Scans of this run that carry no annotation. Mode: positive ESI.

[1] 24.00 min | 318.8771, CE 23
293.319 | 100
128.097 | 90
79.007 | 90
106.885 | 86
74.960 | 84
119.136 | 80
85.041 | 71

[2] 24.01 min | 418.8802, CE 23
350.894 | 100
282.907 | 55
104.788 | 43
119.454 | 42
334.944 | 42
119.402 | 40
51.831 | 39
144.233 | 39
175.489 | 39
140.461 | 39

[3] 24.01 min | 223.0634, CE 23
223.064 | 100
82.963 | 21
107.953 | 21
52.925 | 20
154.035 | 19

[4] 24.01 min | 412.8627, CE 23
384.148 | 100
149.151 | 94
123.868 | 91
268.013 | 90
134.076 | 81

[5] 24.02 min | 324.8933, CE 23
215.214 | 100
253.742 | 96
86.869 | 92
81.105 | 87

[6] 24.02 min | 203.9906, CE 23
203.991 | 100
172.056 | 19
65.077 | 18

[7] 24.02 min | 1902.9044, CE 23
202.089 | 100
878.422 | 75
733.838 | 73
679.487 | 73
318.735 | 72
180.589 | 72
968.561 | 71
223.147 | 71
171.179 | 69
171.653 | 66

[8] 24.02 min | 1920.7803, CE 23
202.089 | 100
961.956 | 58
421.126 | 54
364.228 | 53
184.152 | 52
162.281 | 46

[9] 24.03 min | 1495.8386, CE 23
202.089 | 100
419.097 | 79
245.151 | 68
1000.736 | 67
1166.692 | 67
403.772 | 63
421.038 | 62
585.353 | 62
477.786 | 59
286.039 | 59

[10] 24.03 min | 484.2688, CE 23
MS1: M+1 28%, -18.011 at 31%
484.273 | 100
292.830 | 81
405.904 | 78
263.838 | 70
70.025 | 67
57.904 | 66
218.750 | 62

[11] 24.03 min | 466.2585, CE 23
354.729 | 100
68.932 | 95
50.070 | 92
96.104 | 78

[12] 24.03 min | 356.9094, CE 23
220.985 | 100
161.068 | 96
165.022 | 91
99.934 | 81

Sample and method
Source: Homo sapiens
Acquired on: Thermo Orbitrap Exploris 240
Run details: material: cultured fibroblast cells; treatment: HCMV infection (TB40/E-GFP); strain: HFF-hTERT fibroblasts; time: 24 hours post infection; chromatography: Reversed phase; Phenomenex Kinetex C18 (100 x 2.1mm,2.6um)
Dataset: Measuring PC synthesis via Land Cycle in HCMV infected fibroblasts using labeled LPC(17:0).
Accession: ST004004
